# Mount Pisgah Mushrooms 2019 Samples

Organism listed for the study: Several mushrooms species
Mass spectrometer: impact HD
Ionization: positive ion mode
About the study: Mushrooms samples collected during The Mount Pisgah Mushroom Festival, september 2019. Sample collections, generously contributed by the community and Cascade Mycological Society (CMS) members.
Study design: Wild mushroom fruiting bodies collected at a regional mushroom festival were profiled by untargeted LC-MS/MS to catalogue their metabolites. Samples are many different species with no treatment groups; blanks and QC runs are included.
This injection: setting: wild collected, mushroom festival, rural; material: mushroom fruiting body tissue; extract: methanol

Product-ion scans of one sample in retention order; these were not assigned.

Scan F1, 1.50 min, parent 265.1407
x=120.0553 y=100
x=72.0495 y=23
x=121.0589 y=12
x=166.0655 y=11
x=103.0266 y=10
x=110.0447 y=10
x=86.0670 y=6
x=116.0445 y=5
x=189.0529 y=4
x=104.0256 y=4
x=70.0334 y=3
x=175.0995 y=3
x=131.0245 y=3
x=129.0770 y=3

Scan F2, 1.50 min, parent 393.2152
x=230.1227 y=100
x=309.1699 y=66
x=216.1066 y=53
x=150.0687 y=49
x=307.1534 y=34
x=355.1777 y=21
x=212.1108 y=19
x=198.0934 y=17
x=357.1924 y=15
x=182.0974 y=15
x=339.1806 y=14
x=164.0849 y=14
x=231.1261 y=11
x=310.1737 y=11
x=210.0955 y=11
x=263.1610 y=10
x=180.0820 y=9
x=116.0452 y=9

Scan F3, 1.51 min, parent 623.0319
x=623.0312 y=100
x=540.0044 y=83
x=477.9861 y=28
x=558.0156 y=28
x=475.9886 y=17
x=455.9822 y=14
x=393.9630 y=13
x=415.9659 y=12
x=331.9423 y=9
x=413.9700 y=8
x=541.0069 y=8
x=351.9518 y=7
x=289.9315 y=4
x=478.9822 y=4
x=457.9795 y=4
x=283.1151 y=4

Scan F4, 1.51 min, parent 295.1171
x=120.0554 y=100
x=186.0733 y=14
x=84.0146 y=14
x=166.0648 y=11
x=216.0850 y=9
x=232.0801 y=9
x=103.0268 y=8
x=189.0542 y=8
x=121.0591 y=7
x=234.0961 y=7
x=220.0788 y=5
x=188.0880 y=5
x=146.0369 y=5
x=131.0253 y=5
x=188.0510 y=4
x=170.0744 y=3
x=175.0960 y=3
x=158.0705 y=3

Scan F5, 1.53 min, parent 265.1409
x=120.0552 y=100
x=72.0497 y=26
x=166.0637 y=11
x=121.0584 y=9
x=110.0445 y=8
x=103.0272 y=7
x=116.0445 y=4
x=104.0262 y=4
x=86.0670 y=3
x=222.1333 y=3
x=94.0365 y=3

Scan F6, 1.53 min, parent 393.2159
x=230.1229 y=100
x=309.1696 y=63
x=216.1065 y=50
x=150.0690 y=43
x=307.1537 y=35
x=355.1775 y=25
x=212.1100 y=24
x=198.0941 y=17
x=357.1916 y=17
x=164.0853 y=15
x=182.0978 y=13
x=231.1257 y=13
x=116.0447 y=13
x=310.1724 y=12
x=339.1816 y=12
x=210.0948 y=12
x=180.0805 y=10
x=120.0557 y=9

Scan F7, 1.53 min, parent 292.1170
x=188.0514 y=100
x=120.0551 y=59
x=146.0372 y=51
x=159.0698 y=16
x=144.0576 y=11
x=189.0548 y=10
x=170.0403 y=9
x=132.0572 y=8
x=130.0410 y=7
x=186.0725 y=7
x=205.0812 y=7
x=84.0143 y=6
x=166.0658 y=6
x=103.0268 y=6
x=147.0412 y=5
x=118.0392 y=5
x=158.0692 y=5
x=244.0806 y=5

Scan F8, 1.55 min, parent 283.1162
x=108.0540 y=100
x=84.0146 y=72
x=80.0192 y=26
x=109.0381 y=24
x=130.0250 y=14
x=93.0289 y=14
x=81.0398 y=11
x=238.0710 y=10
x=91.0255 y=9
x=109.0567 y=7
x=142.0986 y=6
x=110.0442 y=6
x=154.0629 y=5
x=79.0244 y=5
x=126.0667 y=5
x=174.0707 y=4
x=106.0379 y=4
x=70.0340 y=3

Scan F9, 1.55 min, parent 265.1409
x=120.0551 y=100
x=72.0495 y=22
x=166.0648 y=11
x=121.0585 y=10
x=103.0276 y=6
x=222.1315 y=6
x=248.0879 y=5
x=110.0452 y=5
x=94.0371 y=4
x=86.0674 y=3
x=116.0446 y=3
x=84.0507 y=3

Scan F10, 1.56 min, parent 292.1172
x=188.0512 y=100
x=120.0555 y=60
x=146.0372 y=48
x=132.0564 y=17
x=159.0710 y=13
x=144.0577 y=13
x=189.0547 y=11
x=84.0147 y=10
x=130.0401 y=9
x=170.0390 y=8
x=166.0652 y=7
x=186.0719 y=7
x=103.0265 y=6
x=244.0813 y=5
x=205.0791 y=5
x=147.0409 y=5
x=232.0813 y=5
x=91.0269 y=4

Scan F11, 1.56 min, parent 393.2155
x=230.1232 y=100
x=309.1683 y=45
x=150.0690 y=39
x=216.1052 y=35
x=307.1527 y=34
x=212.1111 y=25
x=355.1766 y=23
x=120.0557 y=16
x=164.0860 y=14
x=198.0944 y=13
x=116.0452 y=12
x=357.1911 y=12
x=231.1244 y=11
x=86.0671 y=10
x=182.0984 y=9
x=110.0442 y=9
x=339.1819 y=9
x=210.0957 y=9

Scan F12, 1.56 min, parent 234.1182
x=140.0833 y=100
x=158.0950 y=62
x=102.0272 y=50
x=95.0573 y=36
x=133.0647 y=28
x=122.0721 y=15
x=97.0735 y=14
x=132.0562 y=14
x=144.0220 y=14
x=120.0398 y=12
x=141.0869 y=9
x=120.0548 y=9
x=123.0559 y=9
x=87.0154 y=8
x=103.0281 y=7
x=112.0878 y=7
x=79.0240 y=6
x=110.0448 y=6

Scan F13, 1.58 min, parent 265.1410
x=120.0551 y=100
x=72.0497 y=21
x=110.0444 y=11
x=103.0269 y=9
x=121.0584 y=9
x=166.0651 y=8
x=222.1317 y=6
x=104.0259 y=5
x=189.0556 y=4
x=86.0676 y=4
x=94.0375 y=4
x=248.0925 y=3

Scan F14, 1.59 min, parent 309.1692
x=265.1763 y=100
x=222.1328 y=42
x=94.0367 y=27
x=247.1658 y=25
x=248.1503 y=16
x=266.1794 y=13
x=107.0467 y=7
x=223.1346 y=7
x=204.1191 y=6
x=307.1166 y=6
x=120.0540 y=6
x=265.1401 y=5
x=133.0653 y=5
x=220.1169 y=4
x=230.1364 y=4
x=132.0562 y=4
x=81.0149 y=3
x=146.0729 y=3

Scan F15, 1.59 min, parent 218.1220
x=144.0579 y=100
x=178.0300 y=27
x=86.0309 y=25
x=160.0176 y=17
x=200.1084 y=14
x=130.0414 y=14
x=104.0439 y=13
x=143.0499 y=11
x=145.0597 y=11
x=132.0188 y=8
x=146.0360 y=7
x=144.0226 y=6
x=174.0337 y=6
x=71.0169 y=6
x=128.0267 y=5
x=115.0284 y=5
x=120.0538 y=5
x=156.0461 y=5

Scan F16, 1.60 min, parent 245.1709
x=86.0670 y=100
x=84.9989 y=30
x=69.0385 y=11
x=84.0153 y=5
x=132.0763 y=4
x=144.0580 y=4
x=187.0550 y=4

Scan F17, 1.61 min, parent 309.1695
x=265.1772 y=100
x=222.1318 y=50
x=94.0368 y=24
x=247.1647 y=20
x=248.1505 y=17
x=266.1812 y=11
x=204.1201 y=9
x=223.1332 y=6
x=265.1438 y=5
x=120.0546 y=5
x=230.1380 y=5
x=107.0460 y=5
x=129.0774 y=4
x=108.0534 y=4
x=134.0710 y=3
x=81.0154 y=3

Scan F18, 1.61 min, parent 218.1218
x=144.0581 y=100
x=86.0298 y=34
x=200.1093 y=19
x=130.0416 y=19
x=160.0179 y=17
x=145.0602 y=16
x=104.0441 y=14
x=146.0377 y=8
x=118.0406 y=7
x=178.0297 y=6
x=174.0355 y=6
x=69.0393 y=6
x=216.0943 y=6
x=143.0494 y=6
x=128.0248 y=5
x=144.0199 y=5
x=71.0169 y=5
x=159.0091 y=4

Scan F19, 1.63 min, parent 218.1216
x=144.0576 y=100
x=200.1087 y=18
x=86.0305 y=17
x=145.0603 y=14
x=143.0501 y=10
x=130.0406 y=9
x=146.0362 y=8
x=128.0248 y=7
x=132.0197 y=7
x=104.0424 y=6
x=159.0086 y=6
x=144.0225 y=6
x=69.0361 y=5
x=91.0266 y=5
x=155.0366 y=4
x=171.0699 y=4
x=117.0429 y=4
x=115.0307 y=4

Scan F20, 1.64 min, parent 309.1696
x=265.1769 y=100
x=222.1324 y=47
x=94.0374 y=29
x=247.1657 y=20
x=265.1415 y=13
x=266.1794 y=12
x=248.1515 y=10
x=86.0668 y=7
x=81.0147 y=6
x=223.1324 y=6
x=230.1357 y=6
x=110.0434 y=6
x=129.0780 y=6
x=120.0543 y=5
x=133.0632 y=5
x=132.0557 y=4
x=127.0273 y=4
x=220.1154 y=4

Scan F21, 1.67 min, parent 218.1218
x=144.0578 y=100
x=86.0303 y=19
x=145.0599 y=19
x=130.0404 y=17
x=200.1108 y=14
x=143.0485 y=11
x=132.0193 y=10
x=104.0443 y=9
x=144.0219 y=8
x=71.0175 y=7
x=128.0251 y=6
x=69.0382 y=6
x=146.0363 y=5
x=115.0284 y=5
x=117.0448 y=5
x=155.0382 y=5
x=118.0393 y=4
x=158.0379 y=4

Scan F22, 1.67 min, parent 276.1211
x=188.0515 y=100
x=146.0378 y=53
x=144.0580 y=16
x=159.0690 y=14
x=130.0401 y=12
x=170.0401 y=9
x=189.0546 y=7
x=214.1170 y=7
x=118.0397 y=7
x=147.0395 y=7
x=258.1093 y=6
x=205.0786 y=5
x=70.0338 y=4
x=132.0556 y=4
x=86.0673 y=4
x=230.1123 y=4
x=142.0413 y=3
x=276.1188 y=3

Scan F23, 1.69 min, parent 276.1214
x=188.0515 y=100
x=146.0370 y=58
x=144.0582 y=17
x=159.0705 y=16
x=170.0396 y=10
x=258.1079 y=10
x=189.0545 y=10
x=130.0400 y=7
x=147.0426 y=7
x=132.0551 y=6
x=118.0379 y=6
x=205.0789 y=5
x=214.1160 y=5
x=230.1124 y=5
x=143.0490 y=4
x=120.0552 y=4
x=70.0322 y=3

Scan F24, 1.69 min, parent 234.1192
x=133.0643 y=100
x=132.0562 y=57
x=102.0270 y=51
x=140.0840 y=41
x=158.0961 y=39
x=144.0208 y=35
x=95.0571 y=16
x=146.0726 y=14
x=120.0416 y=14
x=69.0385 y=11
x=86.0666 y=9
x=103.0289 y=9
x=134.0703 y=8
x=147.0786 y=7
x=100.0480 y=7
x=123.0548 y=7
x=97.0733 y=6
x=77.0078 y=6

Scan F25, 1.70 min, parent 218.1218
x=144.0578 y=100
x=86.0304 y=20
x=200.1106 y=17
x=104.0428 y=13
x=143.0512 y=12
x=145.0620 y=11
x=144.0225 y=9
x=132.0210 y=8
x=128.0255 y=7
x=130.0634 y=7
x=117.0400 y=6
x=158.0388 y=6
x=110.0419 y=6
x=130.0415 y=5
x=69.0402 y=5
x=174.0324 y=4
x=146.0371 y=4
x=103.0248 y=4

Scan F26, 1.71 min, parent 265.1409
x=120.0551 y=100
x=72.0493 y=16
x=103.0266 y=13
x=121.0587 y=7
x=110.0446 y=5
x=166.0650 y=3

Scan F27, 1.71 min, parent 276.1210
x=188.0513 y=100
x=146.0369 y=53
x=144.0580 y=13
x=159.0695 y=13
x=189.0549 y=11
x=170.0403 y=7
x=130.0406 y=7
x=118.0406 y=6
x=132.0561 y=5
x=147.0416 y=4
x=258.1111 y=4
x=205.0803 y=4
x=214.1161 y=3

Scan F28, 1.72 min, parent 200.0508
x=154.0428 y=100
x=155.0395 y=32
x=172.0550 y=17
x=136.0155 y=13
x=127.0295 y=11
x=145.0418 y=6
x=109.0025 y=4
x=108.0170 y=4
x=153.0359 y=4
x=146.0374 y=4
x=156.0423 y=3

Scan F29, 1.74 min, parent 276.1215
x=188.0513 y=100
x=146.0373 y=57
x=159.0691 y=13
x=144.0574 y=13
x=189.0550 y=9
x=170.0385 y=9
x=132.0559 y=9
x=118.0391 y=8
x=130.0401 y=7
x=205.0780 y=6
x=214.1166 y=5
x=147.0405 y=4
x=258.1071 y=4
x=70.0343 y=3

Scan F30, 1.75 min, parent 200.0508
x=154.0430 y=100
x=155.0401 y=34
x=172.0547 y=15
x=136.0153 y=15
x=127.0293 y=14
x=145.0413 y=7
x=128.0252 y=4
x=156.0426 y=4
x=146.0387 y=4
x=153.0335 y=3

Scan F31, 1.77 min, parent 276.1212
x=188.0516 y=100
x=146.0369 y=56
x=159.0690 y=17
x=144.0575 y=17
x=189.0551 y=9
x=118.0393 y=9
x=132.0561 y=9
x=130.0402 y=9
x=170.0391 y=9
x=258.1085 y=8
x=205.0789 y=7
x=214.1180 y=5
x=147.0391 y=4
x=142.0420 y=4
x=230.1151 y=4
x=70.0343 y=4
x=276.1198 y=3

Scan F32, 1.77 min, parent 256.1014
x=170.0752 y=100
x=110.0448 y=25
x=254.1051 y=19
x=213.1218 y=15
x=86.0670 y=14
x=171.0787 y=12
x=169.0654 y=10
x=70.0325 y=10
x=196.0940 y=10
x=128.0374 y=9
x=171.0412 y=9
x=256.0991 y=9
x=129.0774 y=9
x=120.0546 y=8
x=156.0558 y=7
x=84.0524 y=7
x=168.0625 y=7
x=193.0709 y=7

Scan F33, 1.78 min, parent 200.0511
x=154.0428 y=100
x=155.0398 y=26
x=172.0556 y=14
x=127.0294 y=13
x=136.0153 y=12
x=145.0422 y=5
x=153.0350 y=5
x=128.0253 y=5
x=108.0179 y=4
x=146.0370 y=3
x=156.0435 y=3

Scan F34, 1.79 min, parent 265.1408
x=120.0552 y=100
x=72.0496 y=25
x=116.0446 y=12
x=166.0644 y=9
x=103.0271 y=7
x=121.0582 y=6
x=110.0449 y=5

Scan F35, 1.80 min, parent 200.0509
x=154.0432 y=100
x=155.0392 y=32
x=136.0157 y=16
x=172.0551 y=15
x=127.0290 y=9
x=145.0414 y=7
x=128.0255 y=4

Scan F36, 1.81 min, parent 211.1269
x=211.1257 y=100
x=112.0492 y=89
x=193.1148 y=20
x=166.1010 y=15
x=100.0482 y=12
x=84.0509 y=10
x=113.0511 y=10
x=94.0353 y=8
x=70.0340 y=5
x=93.0417 y=5
x=84.9298 y=4
x=209.1111 y=4
x=91.0229 y=4
x=152.0801 y=4
x=96.0527 y=4
x=170.0783 y=4
x=148.0526 y=3
x=168.0621 y=3

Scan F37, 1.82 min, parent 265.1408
x=120.0550 y=100
x=72.0497 y=28
x=116.0453 y=13
x=121.0583 y=13
x=166.0652 y=9
x=103.0278 y=9
x=70.0336 y=5
x=248.0897 y=4
x=110.0436 y=4
x=129.0775 y=4
x=86.0675 y=4
x=174.0354 y=3

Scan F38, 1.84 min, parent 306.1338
x=188.0515 y=100
x=146.0369 y=45
x=159.0708 y=16
x=205.0794 y=15
x=144.0575 y=13
x=86.0672 y=10
x=189.0544 y=9
x=110.0445 y=9
x=132.0567 y=7
x=130.0400 y=7
x=244.1383 y=6
x=170.0400 y=6
x=129.0768 y=5
x=288.1496 y=5
x=118.0396 y=4
x=147.0397 y=4
x=265.1777 y=4
x=156.0569 y=3

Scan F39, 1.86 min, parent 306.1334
x=188.0511 y=100
x=146.0374 y=41
x=144.0578 y=14
x=86.0674 y=13
x=159.0699 y=12
x=205.0788 y=8
x=288.1474 y=7
x=189.0561 y=7
x=244.1389 y=6
x=147.0396 y=6
x=130.0393 y=6
x=110.0456 y=5
x=72.0498 y=5
x=170.0376 y=5
x=156.0555 y=5
x=70.0328 y=5
x=129.0787 y=4
x=190.0570 y=4

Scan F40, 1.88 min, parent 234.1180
x=102.0276 y=100
x=133.0640 y=32
x=120.0411 y=21
x=144.0214 y=16
x=87.0148 y=13
x=69.0381 y=12
x=132.0569 y=12
x=86.0673 y=8
x=146.0958 y=6
x=103.0274 y=6
x=126.0300 y=5
x=115.0280 y=4
x=97.0371 y=4
x=152.0135 y=4
x=85.0216 y=4
x=146.0737 y=3
x=134.0696 y=3

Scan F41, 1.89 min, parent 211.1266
x=211.1259 y=100
x=112.0492 y=84
x=193.1155 y=27
x=100.0483 y=20
x=166.1012 y=17
x=84.9292 y=11
x=94.0374 y=11
x=84.0510 y=7
x=113.0537 y=7
x=148.0547 y=5
x=176.0865 y=5
x=154.1008 y=4
x=120.0539 y=4
x=150.0663 y=3
x=98.0321 y=3
x=168.0814 y=3
x=69.0376 y=3
x=151.0532 y=3

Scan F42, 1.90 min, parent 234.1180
x=102.0273 y=100
x=133.0639 y=26
x=120.0396 y=24
x=87.0152 y=21
x=69.0381 y=14
x=144.0220 y=13
x=132.0558 y=12
x=86.0670 y=8
x=97.0363 y=7
x=85.0218 y=6
x=103.0275 y=6
x=110.0425 y=4
x=124.0133 y=4
x=98.9476 y=4
x=116.0229 y=3
x=146.0945 y=3
x=216.1065 y=3
x=115.0293 y=3

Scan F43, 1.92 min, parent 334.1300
x=188.0515 y=100
x=146.0370 y=31
x=159.0708 y=24
x=130.0406 y=21
x=132.0568 y=16
x=270.1112 y=13
x=189.0553 y=11
x=170.0383 y=10
x=144.0578 y=10
x=84.0142 y=10
x=205.0803 y=8
x=153.0436 y=7
x=225.0858 y=6
x=234.1328 y=5
x=125.0464 y=5
x=86.0670 y=5
x=120.0544 y=5
x=201.1067 y=4

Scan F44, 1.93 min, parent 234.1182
x=102.0274 y=100
x=120.0404 y=20
x=87.0154 y=15
x=144.0210 y=14
x=133.0647 y=11
x=86.0666 y=11
x=69.0369 y=11
x=103.0298 y=10
x=132.0568 y=8
x=124.0135 y=6
x=115.0268 y=5
x=115.0489 y=5
x=77.0089 y=5
x=84.0160 y=4
x=110.0446 y=4
x=70.0312 y=4
x=152.0116 y=4
x=97.0364 y=4

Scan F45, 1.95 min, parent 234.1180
x=102.0272 y=100
x=87.0150 y=21
x=86.0671 y=20
x=120.0396 y=17
x=144.0218 y=11
x=103.0271 y=10
x=133.0643 y=9
x=69.0383 y=9
x=132.0571 y=8
x=146.0949 y=7
x=110.0449 y=6
x=85.0225 y=6
x=84.0149 y=5
x=216.1045 y=4
x=97.0356 y=4
x=84.0506 y=4
x=126.0309 y=4
x=118.0399 y=3

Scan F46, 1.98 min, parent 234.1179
x=102.0278 y=100
x=86.0672 y=21
x=120.0394 y=18
x=103.0282 y=15
x=69.0379 y=13
x=87.0156 y=9
x=146.0944 y=8
x=144.0217 y=8
x=133.0644 y=8
x=115.0279 y=6
x=110.0466 y=6
x=84.0143 y=6
x=97.0376 y=5
x=105.0169 y=4
x=124.0148 y=4
x=152.0096 y=4
x=129.0793 y=4
x=216.1048 y=4

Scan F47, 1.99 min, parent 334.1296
x=188.0513 y=100
x=146.0372 y=26
x=159.0699 y=23
x=130.0416 y=22
x=270.1103 y=15
x=132.0565 y=15
x=189.0545 y=11
x=84.0145 y=11
x=225.0857 y=10
x=86.0670 y=10
x=170.0397 y=9
x=205.0798 y=9
x=120.0542 y=7
x=144.0580 y=7
x=110.0440 y=6
x=129.0779 y=5
x=125.0450 y=5
x=139.0254 y=5

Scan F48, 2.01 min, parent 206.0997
x=70.0340 y=100
x=130.0403 y=12
x=176.0518 y=11
x=206.1000 y=9
x=160.0918 y=7
x=118.0387 y=5
x=116.0219 y=5
x=128.0361 y=5
x=91.0262 y=4
x=115.0299 y=4
x=129.0452 y=4
x=115.0133 y=4
x=174.0458 y=4
x=204.0474 y=4
x=158.0953 y=4
x=133.0295 y=3
x=106.0400 y=3
x=117.0314 y=3

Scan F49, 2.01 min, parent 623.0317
x=623.0322 y=100
x=540.0042 y=84
x=477.9853 y=33
x=558.0157 y=26
x=475.9900 y=18
x=455.9821 y=16
x=393.9620 y=15
x=415.9671 y=10
x=413.9696 y=9
x=541.0096 y=9
x=331.9451 y=9
x=457.9775 y=6
x=289.9300 y=4
x=373.9568 y=4
x=351.9510 y=4
x=353.9473 y=4
x=291.9266 y=4

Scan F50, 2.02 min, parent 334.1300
x=188.0511 y=100
x=86.0668 y=48
x=234.1333 y=28
x=146.0378 y=27
x=130.0404 y=26
x=159.0694 y=25
x=132.0565 y=24
x=120.0546 y=21
x=170.0384 y=21
x=110.0454 y=20
x=129.0774 y=19
x=270.1115 y=18
x=173.1086 y=15
x=216.1230 y=15
x=201.1050 y=15
x=72.0502 y=13
x=140.0468 y=12
x=144.0573 y=11

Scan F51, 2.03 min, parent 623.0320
x=623.0316 y=100
x=540.0040 y=91
x=477.9861 y=36
x=558.0152 y=34
x=475.9903 y=23
x=393.9632 y=21
x=455.9845 y=17
x=413.9723 y=13
x=415.9670 y=11
x=541.0068 y=9
x=331.9428 y=8
x=351.9508 y=8
x=289.9314 y=8
x=457.9802 y=5
x=269.9228 y=5
x=311.9342 y=4
x=329.9489 y=4
x=353.9466 y=4

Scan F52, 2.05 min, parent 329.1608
x=329.1600 y=100
x=127.0255 y=85
x=311.1480 y=34
x=283.1533 y=24
x=265.1421 y=23
x=86.0671 y=21
x=81.0142 y=19
x=309.1330 y=12
x=163.0404 y=11
x=116.0456 y=10
x=215.1226 y=10
x=291.1212 y=10
x=162.0340 y=9
x=187.1242 y=8
x=129.0782 y=8
x=185.1439 y=8
x=229.1382 y=8
x=217.0999 y=8

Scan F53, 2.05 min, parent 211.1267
x=112.0494 y=100
x=211.1260 y=98
x=193.1152 y=23
x=166.1006 y=15
x=84.0520 y=6
x=100.0490 y=5
x=94.0364 y=5
x=70.0344 y=5
x=113.0522 y=5
x=168.0798 y=5
x=138.1046 y=4
x=148.0522 y=4
x=110.0395 y=3

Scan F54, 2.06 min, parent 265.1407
x=120.0553 y=100
x=72.0494 y=31
x=116.0446 y=13
x=166.0644 y=9
x=121.0586 y=9
x=103.0269 y=8
x=70.0338 y=4

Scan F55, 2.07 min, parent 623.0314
x=623.0316 y=100
x=540.0035 y=85
x=477.9841 y=30
x=558.0140 y=25
x=393.9640 y=17
x=455.9817 y=17
x=475.9896 y=16
x=413.9715 y=11
x=331.9437 y=10
x=415.9651 y=9
x=541.0056 y=9
x=351.9504 y=7
x=289.9295 y=5
x=457.9796 y=4
x=353.9477 y=4
x=395.9589 y=4
x=373.9530 y=4

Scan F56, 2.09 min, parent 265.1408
x=120.0554 y=100
x=72.0495 y=33
x=116.0448 y=13
x=103.0268 y=10
x=166.0650 y=9
x=121.0584 y=9
x=70.0333 y=4

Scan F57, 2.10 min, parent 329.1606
x=127.0257 y=100
x=329.1598 y=61
x=81.0147 y=54
x=311.1479 y=39
x=86.0670 y=29
x=283.1524 y=29
x=265.1413 y=28
x=162.0336 y=24
x=110.0447 y=17
x=273.1100 y=16
x=163.0417 y=16
x=116.0452 y=13
x=70.0338 y=11
x=129.0778 y=11
x=215.1214 y=9
x=229.1366 y=9
x=247.1271 y=8
x=82.0179 y=8

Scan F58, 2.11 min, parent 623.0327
x=623.0322 y=100
x=540.0036 y=84
x=477.9859 y=31
x=558.0152 y=29
x=475.9892 y=18
x=455.9820 y=16
x=393.9628 y=14
x=413.9690 y=11
x=415.9651 y=10
x=331.9444 y=9
x=541.0066 y=8
x=351.9501 y=6
x=457.9799 y=5
x=289.9302 y=4

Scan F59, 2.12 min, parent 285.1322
x=238.0709 y=100
x=84.0148 y=72
x=110.0697 y=69
x=128.0822 y=42
x=86.0672 y=32
x=111.0536 y=21
x=130.0254 y=19
x=239.0747 y=19
x=176.0864 y=17
x=110.0441 y=17
x=129.0781 y=15
x=156.0793 y=14
x=70.0336 y=11
x=116.0449 y=10
x=156.0558 y=10
x=268.1024 y=8
x=174.0656 y=8
x=120.0558 y=8

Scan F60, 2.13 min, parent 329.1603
x=127.0254 y=100
x=329.1597 y=55
x=81.0151 y=53
x=311.1474 y=34
x=86.0673 y=28
x=162.0337 y=26
x=283.1536 y=26
x=265.1407 y=25
x=70.0337 y=16
x=163.0400 y=14
x=116.0450 y=14
x=110.0451 y=12
x=273.1099 y=12
x=129.0761 y=9
x=111.0291 y=9
x=121.0778 y=7
x=84.0506 y=6
x=247.1296 y=6

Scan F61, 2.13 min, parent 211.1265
x=211.1272 y=100
x=112.0492 y=91
x=193.1156 y=19
x=166.1016 y=18
x=100.0472 y=9
x=94.0362 y=6
x=176.0869 y=5
x=113.0512 y=3
x=84.0523 y=3

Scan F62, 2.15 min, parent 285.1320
x=238.0709 y=100
x=110.0702 y=81
x=84.0149 y=72
x=128.0822 y=35
x=111.0539 y=30
x=110.0444 y=26
x=156.0813 y=26
x=176.0862 y=22
x=239.0737 y=21
x=130.0255 y=19
x=86.0676 y=17
x=129.0775 y=17
x=156.0538 y=16
x=72.0498 y=12
x=93.0401 y=12
x=84.0523 y=10
x=73.9941 y=9
x=116.0454 y=9

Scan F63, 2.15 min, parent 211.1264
x=211.1266 y=100
x=112.0494 y=92
x=193.1141 y=30
x=100.0481 y=17
x=166.1019 y=14
x=94.0368 y=8
x=176.0867 y=5
x=113.0532 y=4
x=168.0822 y=4
x=154.1000 y=3
x=84.0517 y=3
x=148.0526 y=3
x=191.0987 y=3

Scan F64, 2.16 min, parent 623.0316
x=623.0319 y=100
x=540.0031 y=83
x=477.9854 y=28
x=558.0151 y=23
x=475.9904 y=19
x=393.9640 y=16
x=455.9827 y=15
x=413.9715 y=10
x=415.9654 y=10
x=541.0065 y=9
x=351.9530 y=7
x=289.9313 y=6
x=331.9457 y=6
x=457.9778 y=4

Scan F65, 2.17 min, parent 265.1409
x=120.0554 y=100
x=116.0448 y=19
x=72.0494 y=19
x=103.0268 y=13
x=121.0587 y=7
x=70.0338 y=6
x=166.0652 y=4

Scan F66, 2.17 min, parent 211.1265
x=112.0495 y=100
x=211.1269 y=92
x=193.1150 y=23
x=166.1021 y=16
x=100.0476 y=12
x=94.0359 y=7
x=84.0510 y=4
x=113.0512 y=4
x=148.0538 y=4

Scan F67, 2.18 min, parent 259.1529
x=120.0552 y=100
x=84.0510 y=46
x=116.0447 y=23
x=86.0677 y=21
x=98.0323 y=20
x=103.0280 y=17
x=154.1001 y=17
x=130.0410 y=14
x=129.0785 y=14
x=170.0742 y=13
x=200.1100 y=13
x=70.0332 y=13
x=130.0624 y=11
x=243.0969 y=9
x=110.0442 y=9
x=175.0977 y=7
x=201.1074 y=6
x=169.0551 y=5

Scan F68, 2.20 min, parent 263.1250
x=120.0554 y=100
x=116.0446 y=22
x=103.0270 y=11
x=70.0336 y=7
x=121.0586 y=7

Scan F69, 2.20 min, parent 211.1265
x=211.1265 y=100
x=112.0494 y=100
x=193.1147 y=24
x=166.1016 y=18
x=100.0480 y=15
x=94.0363 y=7
x=176.0863 y=5
x=113.0531 y=4
x=148.0526 y=4
x=168.0815 y=3

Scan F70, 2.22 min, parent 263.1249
x=120.0552 y=100
x=116.0449 y=27
x=103.0268 y=13
x=121.0590 y=8
x=70.0335 y=7

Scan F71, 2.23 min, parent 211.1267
x=211.1266 y=100
x=112.0494 y=93
x=193.1149 y=24
x=166.1021 y=14
x=100.0479 y=12
x=94.0363 y=8
x=84.0508 y=7
x=113.0526 y=4
x=176.0864 y=4
x=154.1003 y=3

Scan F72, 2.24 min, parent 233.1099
x=233.1098 y=100
x=110.0443 y=15
x=72.0503 y=9
x=86.0666 y=8
x=129.0784 y=7
x=120.0558 y=6
x=93.0419 y=5
x=169.0460 y=5
x=130.0401 y=5
x=144.0587 y=4
x=103.0323 y=4
x=160.0546 y=4
x=84.0508 y=4
x=112.0588 y=4
x=171.0671 y=4
x=95.0261 y=4
x=118.0388 y=3
x=77.0065 y=3

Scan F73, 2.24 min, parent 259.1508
x=120.0555 y=100
x=84.0512 y=44
x=116.0453 y=26
x=130.0627 y=21
x=103.0266 y=19
x=129.0774 y=17
x=86.0670 y=12
x=243.0974 y=12
x=70.0343 y=8
x=130.0415 y=7
x=215.1024 y=6
x=170.0754 y=4
x=174.0552 y=4
x=259.1516 y=4
x=183.0702 y=4
x=147.0911 y=4
x=110.0459 y=3
x=112.0546 y=3

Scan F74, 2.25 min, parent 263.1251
x=120.0553 y=100
x=116.0448 y=25
x=103.0268 y=12
x=121.0591 y=8
x=70.0333 y=7
